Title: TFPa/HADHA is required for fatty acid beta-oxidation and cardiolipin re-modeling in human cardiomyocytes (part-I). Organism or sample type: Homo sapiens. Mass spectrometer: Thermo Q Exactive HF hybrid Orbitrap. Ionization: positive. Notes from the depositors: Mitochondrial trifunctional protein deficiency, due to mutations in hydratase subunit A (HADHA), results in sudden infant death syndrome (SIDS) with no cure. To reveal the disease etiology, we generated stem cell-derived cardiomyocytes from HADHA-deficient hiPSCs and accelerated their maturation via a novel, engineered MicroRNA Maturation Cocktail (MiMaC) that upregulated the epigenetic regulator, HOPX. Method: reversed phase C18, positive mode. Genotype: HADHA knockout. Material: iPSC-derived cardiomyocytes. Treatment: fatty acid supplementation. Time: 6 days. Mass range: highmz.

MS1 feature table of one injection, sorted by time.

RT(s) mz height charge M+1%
317 1448.2590 3.1e5 1 102
318 1865.8391 2.2e5 - -
318 1532.1746 1.1e5 - -
319 1859.3690 3.5e5 - -
319 1856.8522 2.7e5 2 164
319 1868.8574 2.3e5 - -
319 1878.8594 2.2e5 2 157
319 1890.8622 1.8e5 1 159
319 1681.1388 1.5e5 - -
320 1881.8570 3.7e5 - -
320 1496.5943 3.1e5 - -
320 1878.3542 2.5e5 1 141
320 1859.8689 2.4e5 - -
320 1870.3625 3.9e5 2 122
320 1503.5776 3.8e5 - -
320 1891.3661 2.8e5 - -
320 1424.0431 2.6e5 1 112
320 1409.0690 2.4e5 - -
321 1883.8749 4.0e5 - -
323 1597.3827 3.4e5 - -
323 1914.9123 1.7e5 - -
325 1942.9189 2.2e5 2 199
327 1946.4218 3.5e5 - -
327 1957.4336 3.4e5 1 79
327 1960.9308 3.1e5 - -
327 1954.4184 2.6e5 - -
327 1964.4171 1.8e5 - -
327 1969.4299 3.4e5 1 91
327 1493.0776 3.0e5 - -
328 1281.8406 3.9e5 - -
328 1973.9146 3.7e5 - -
328 1615.1656 3.6e5 - -
328 1493.1914 3.0e5 - -
328 1950.4011 2.8e5 1 94
328 1573.5038 2.8e5 - -
328 1213.8804 2.8e5 - -
328 1573.6421 2.5e5 - -
328 1981.4391 2.4e5 2 122
328 1577.6291 2.3e5 - -
328 1948.4273 2.3e5 - -
328 1983.9209 2.3e5 - -
328 1983.4189 2.0e5 - -
328 1596.6524 2.0e5 1 141
328 1964.9099 1.9e5 1 96
328 1967.4108 1.9e5 - -
328 1985.4253 1.8e5 - -
328 1991.4287 1.8e5 - -
328 1607.6552 1.7e5 - -
328 1570.6623 1.6e5 - -
328 1978.4270 1.6e5 - -
328 1633.1338 1.6e5 - -
328 1946.8933 1.6e5 1 158
329 1482.0655 4.1e5 1 78
329 1606.1126 2.8e5 1 122
329 1958.9294 2.7e5 - -
329 1489.0766 2.4e5 - -
329 1595.6689 2.3e5 - -
329 1974.4044 2.0e5 - -
329 1586.6398 1.8e5 1 113
329 1673.2235 1.7e5 - -
329 1978.9160 1.6e5 1 162
329 1454.1002 1.6e5 - -
329 1644.1885 1.5e5 1 84
329 1609.1174 3.2e5 - -
329 1443.0567 2.4e5 - -
329 1582.6684 2.1e5 - -
329 1953.4254 2.0e5 - -
329 1972.4085 2.0e5 - -
329 1961.9117 1.9e5 - -
329 1586.6582 1.9e5 - -
329 1959.4151 1.9e5 1 131
329 1591.6414 1.6e5 2 150
329 1967.9145 1.6e5 1 193
329 1602.6228 1.3e5 - -
329 1580.6415 1.3e5 1 104
329 1593.6302 1.2e5 - -
330 1589.1527 4.1e5 1 52
330 1544.1068 3.5e5 - -
330 1507.0815 2.4e5 - -
330 1971.9229 1.7e5 - -
330 1598.6318 1.6e5 - -
330 1442.0532 1.5e5 - -
330 1986.4193 1.4e5 - -
330 1940.9058 1.4e5 - -
330 1474.0757 1.2e5 - -
330 1987.9121 1.2e5 - -
330 1991.9252 1.2e5 - -
330 1992.4067 1.2e5 - -
330 1328.0653 1.2e5 - -
330 1997.3907 1.0e5 - -
330 1996.4124 1.0e5 - -
330 1500.0879 3.6e5 - -
330 1508.1599 3.3e5 1 85
330 1453.0939 2.8e5 - -
330 1320.0799 1.8e5 1 98
330 1951.9026 1.6e5 1 107
330 1959.9219 1.6e5 - -
330 1612.1311 1.4e5 1 96
330 1975.4127 1.2e5 2 134
330 1567.6313 1.1e5 - -
330 1636.1344 1.1e5 1 90
330 1563.6401 1.1e5 - -
330 1559.6200 9.9e4 - -
330 1990.8911 9.3e4 - -
330 1463.0830 9.2e4 - -
330 1575.6544 4.3e4 - -
330 1624.6266 4.1e4 - -
331 1608.1177 2.6e5 - -
331 1957.9118 1.8e5 - -
331 1965.4182 1.6e5 1 88
331 1578.6321 1.5e5 - -
331 1589.6239 1.4e5 - -
331 1984.8928 8.9e4 - -
331 1599.6530 1.7e5 - -
331 1575.6192 1.3e5 1 123
331 1984.4093 1.3e5 - -
331 1988.4043 8.6e4 - -
331 1634.1379 7.7e4 - -
331 1554.5994 7.6e4 - -
331 1988.8833 7.6e4 - -
332 1410.0479 9.2e4 1 69
332 1584.6705 1.5e5 1 154
332 1920.9216 1.3e5 - -
332 1203.3858 1.0e5 - -
332 1977.9355 9.3e4 - -
332 1977.3984 9.0e4 - -
332 1579.6386 6.4e4 - -
332 1916.3953 6.4e4 1 98
332 1419.0590 5.7e4 - -
333 1468.0709 4.2e5 1 93
333 1201.3780 2.8e5 2 143
333 1560.6447 2.7e5 1 59
333 1551.6324 2.4e5 - -
333 1551.2099 2.2e5 - -
333 1944.4022 2.2e5 - -
333 1594.6715 2.0e5 - -
333 1936.4064 1.7e5 - -
333 1572.4998 1.7e5 - -
333 1619.1414 1.5e5 - -
333 1574.6468 1.5e5 - -
333 1919.4016 1.4e5 - -
333 1963.9095 1.3e5 - -
333 1937.9113 1.3e5 - -
333 1958.9077 1.3e5 - -
333 1933.3979 1.3e5 - -
333 1547.6261 1.1e5 - -
333 1629.1795 9.1e4 - -
333 1537.6115 8.9e4 - -
333 1612.6485 8.9e4 - -
333 1564.6350 1.7e5 1 96
333 1957.4075 1.1e5 - -
333 1215.3874 1.0e5 - -
333 1632.1188 8.7e4 - -
333 1556.6320 8.4e4 - -
334 1526.6144 2.2e5 1 58
334 1630.1126 1.0e5 - -
334 1885.3663 9.3e4 - -
334 1492.5803 7.7e4 - -
334 1880.3565 7.6e4 - -
334 1552.6229 1.8e5 1 60
334 1531.6114 1.4e5 - -
334 1517.5993 1.3e5 1 110
334 1876.8582 1.2e5 - -
334 1535.6063 7.2e4 - -
334 1525.5818 6.9e4 - -
335 1543.1087 4.0e5 - -
335 1935.8904 3.3e5 - -
335 1911.8783 2.8e5 1 63
335 1485.0734 2.8e5 - -
335 1915.8690 2.7e5 - -
335 1626.2365 2.5e5 - -
335 1900.8678 2.3e5 - -
335 1892.8544 2.3e5 1 74
335 1894.3611 2.2e5 - -
335 1914.3792 2.2e5 2 121
335 1912.3868 2.1e5 - -
335 1949.3971 2.1e5 - -
335 1924.8891 2.0e5 - -
335 1924.4021 1.9e5 - -
335 1936.8691 1.9e5 1 101
335 1890.3807 1.8e5 1 79
335 1279.8257 1.8e5 1 57
335 1467.0530 1.8e5 - -
335 1465.0889 1.7e5 - -
335 1889.8702 1.6e5 1 49
335 1902.3725 1.6e5 1 79
335 1539.6098 1.6e5 1 61
335 1543.5981 1.5e5 - -
335 1887.3582 1.5e5 1 66
335 1959.9003 1.4e5 - -
335 1876.3607 1.4e5 - -
335 1531.0534 1.0e5 - -
335 1475.1058 9.5e4 - -
335 1887.8598 9.0e4 - -
335 1968.3780 8.5e4 - -
335 1608.1104 3.8e5 - -
335 1556.5988 2.0e5 - -
335 1952.3817 1.8e5 - -
335 1950.8748 1.8e5 - -
335 1881.3522 1.6e5 1 71
335 1938.3590 1.6e5 - -
335 1925.8597 1.5e5 2 122
335 1567.5992 1.4e5 - -
335 1897.8598 1.2e5 - -
335 1881.8518 1.2e5 - -
335 1963.3702 1.1e5 - -
336 1902.8672 1.3e5 1 114
336 1957.8551 1.1e5 - -
336 1916.8656 2.1e5 2 152
336 1533.5826 2.0e5 - -
336 1905.3558 1.7e5 2 156
336 1914.8561 1.3e5 - -
337 1609.1199 3.8e5 - -
337 1951.3655 2.0e5 1 95
337 1492.0661 1.5e5 1 128
337 1501.1291 1.0e5 - -
337 1944.8770 4.0e5 - -
337 1536.3945 3.3e5 1 99
337 1545.0933 2.9e5 - -
337 1916.3645 2.8e5 1 116
337 1558.5843 2.7e5 - -
337 1922.8653 2.5e5 2 131
337 1574.0410 2.3e5 1 113
337 1894.8616 2.2e5 - -
337 1927.3606 2.1e5 - -
337 1939.3599 2.0e5 2 127
337 1935.8464 1.9e5 - -
337 1952.8625 1.8e5 2 117
337 1537.4623 1.7e5 - -
337 1924.8661 1.6e5 - -
337 1899.8651 1.5e5 - -
337 1630.1731 1.3e5 - -
337 1555.5860 1.3e5 1 112
337 1948.8539 1.2e5 - -
338 1590.1540 3.7e5 - -
338 1547.5913 2.9e5 - -
338 1512.3203 2.7e5 1 103
338 1947.3427 2.2e5 1 75
338 1936.3634 2.0e5 - -
338 1927.8645 2.0e5 - -
338 1946.3653 1.8e5 - -
338 1924.3669 1.7e5 - -
338 1570.0844 1.6e5 1 73
338 1443.0389 1.5e5 - -
338 1904.8591 1.4e5 1 187
338 1543.5726 1.3e5 - -
338 1570.5788 1.3e5 1 122
338 1937.8516 1.3e5 - -
338 1561.5971 1.0e5 - -
338 1938.8543 2.5e5 1 102
338 1467.1494 1.2e5 - -
339 1945.8819 3.6e5 - -
339 1631.1782 1.0e5 1 56
339 1901.3576 9.5e4 - -
339 1884.3783 8.4e4 2 117
339 1563.5584 7.0e4 - -
339 1945.3781 4.0e5 - -
339 1918.3633 4.0e5 - -
339 1929.8666 3.2e5 - -
339 1546.5844 2.7e5 2 141
339 1922.3744 2.7e5 - -
339 1685.1567 2.7e5 1 88
339 1895.8720 2.3e5 2 123
339 1559.5894 2.2e5 1 71
339 1934.8704 2.1e5 - -
339 1895.3719 2.1e5 1 136
339 1928.3617 2.1e5 1 117
339 1954.3611 1.8e5 2 136
339 1923.8607 1.8e5 - -
339 1947.8601 1.6e5 - -
339 1548.6034 1.6e5 1 27
339 1573.0983 1.3e5 - -
339 1968.8620 1.2e5 1 72
339 1969.3694 1.1e5 - -
339 1661.1542 1.1e5 1 92
339 1963.8601 9.7e4 - -
339 1961.8597 8.5e4 - -
339 1707.1366 4.0e4 - -
339 1550.1216 3.6e5 - -
339 1580.0664 2.9e5 1 93
339 1557.0705 2.8e5 - -
339 1493.1619 2.4e5 - -
339 1548.1009 2.1e5 - -
339 1926.8618 1.5e5 - -
339 1966.8672 1.4e5 - -
339 1965.3623 1.3e5 1 100
339 1937.3647 1.3e5 1 95
339 1557.5774 1.2e5 - -
339 1606.0771 1.2e5 1 110
339 1925.3672 9.5e4 - -
339 1628.9556 8.9e4 1 74
339 1554.5741 8.6e4 - -
339 1636.1418 8.4e4 1 81
339 1962.3430 7.2e4 - -
340 1439.1588 2.3e5 - -
340 1534.6021 1.6e5 1 109
340 1569.0806 1.2e5 2 128
340 1545.5840 1.1e5 - -
340 1579.0502 9.4e4 - -
340 1960.3632 8.5e4 2 136
340 1883.8778 8.1e4 - -
340 1542.5899 7.5e4 - -
340 1977.8505 7.4e4 2 149
340 1602.1512 2.7e5 - -
340 1519.1843 2.0e5 - -
340 1604.1593 1.9e5 - -
340 1522.5985 1.2e5 - -
340 1511.6138 1.0e5 - -
340 1979.3725 7.4e4 - -
340 1454.1496 6.9e4 1 110
340 1949.3821 6.2e4 - -
340 1980.8732 4.2e4 2 340
341 1480.1696 3.7e5 1 86
341 1307.7951 8.7e4 - -
341 1629.1748 8.3e4 - -
341 1551.6071 6.6e4 - -
341 1521.5987 6.6e4 - -
341 1568.6063 6.2e4 - -
341 1528.6051 5.0e4 - -
341 1460.1051 4.7e4 1 75
341 1555.1851 2.2e5 - -
341 1600.1185 6.5e4 1 100
342 1245.8195 3.4e5 1 71
342 1494.1859 3.2e5 - -
342 1600.2205 1.3e5 - -
342 1982.3653 1.3e5 1 73
342 1912.3865 9.5e4 - -
342 1536.6355 8.1e4 - -
342 1592.1046 6.5e4 - -
342 1517.6039 6.0e4 1 134
342 1506.6064 5.9e4 1 101
342 1647.2081 5.3e4 - -
342 1527.1558 4.1e5 - -
342 1572.1924 3.8e5 1 103
342 1259.7967 3.8e5 1 71
342 1562.1361 2.7e5 1 105
342 1586.2174 2.0e5 - -
342 1219.8043 1.6e5 1 68
342 1575.1991 1.5e5 - -
342 1905.3881 1.2e5 - -
342 1921.8942 1.2e5 1 79
342 1892.3853 1.1e5 - -
342 1925.4031 1.0e5 - -
342 1936.3931 1.0e5 1 91
342 1552.6168 1.0e5 1 96
342 1517.1024 9.6e4 - -
342 1524.6120 9.6e4 - -
342 1888.8771 9.5e4 - -
342 1530.6037 9.3e4 - -
342 1890.8790 9.3e4 - -
342 1527.6081 8.7e4 - -
342 1930.4009 8.4e4 - -
342 1879.8921 8.2e4 - -
342 1469.0992 7.5e4 - -
342 1877.8824 7.2e4 - -
342 1881.8864 7.0e4 - -
342 1550.6369 6.3e4 - -
342 1513.5941 5.5e4 1 117
342 1870.3825 5.3e4 - -
342 1790.2253 4.3e4 - -
343 1525.1578 2.1e5 - -
343 1929.9053 1.4e5 - -
343 1493.0821 1.2e5 - -
343 1543.6083 9.8e4 1 85
343 1886.8836 9.7e4 2 151
343 1933.8974 8.8e4 - -
343 1879.3776 8.3e4 1 82
343 1565.6202 7.5e4 - -
343 1874.8758 6.5e4 1 128
343 1871.8846 6.3e4 1 86
343 1503.6146 5.7e4 - -
343 1867.3835 5.0e4 - -
343 1889.3796 8.3e4 1 106
343 1492.0800 8.2e4 - -
344 1502.0774 3.9e5 1 90
344 1989.3663 3.3e5 1 119
344 1574.1994 2.6e5 - -
344 1551.0905 1.6e5 - -
344 1898.3759 1.5e5 2 121
344 1891.8804 1.5e5 - -
344 1632.2289 1.4e5 1 102
344 1917.8880 1.3e5 - -
344 1902.8785 1.3e5 1 75
344 1654.1991 1.2e5 1 101
344 1556.6124 1.1e5 1 67
344 1925.8986 1.1e5 1 71
344 1927.4026 1.1e5 1 98
344 1526.5937 1.0e5 - -
344 1942.8952 1.0e5 1 95
344 1919.3877 9.9e4 - -
344 1882.8788 9.5e4 - -
344 1913.3773 8.0e4 1 136
344 1880.8750 7.0e4 - -
344 1873.3710 6.8e4 1 88
344 1952.3998 6.4e4 - -
344 1289.0875 4.4e4 - -
344 1501.0775 2.4e5 - -
344 1611.1446 2.0e5 - -
344 1894.8760 1.4e5 - -
344 1902.3771 1.3e5 1 84
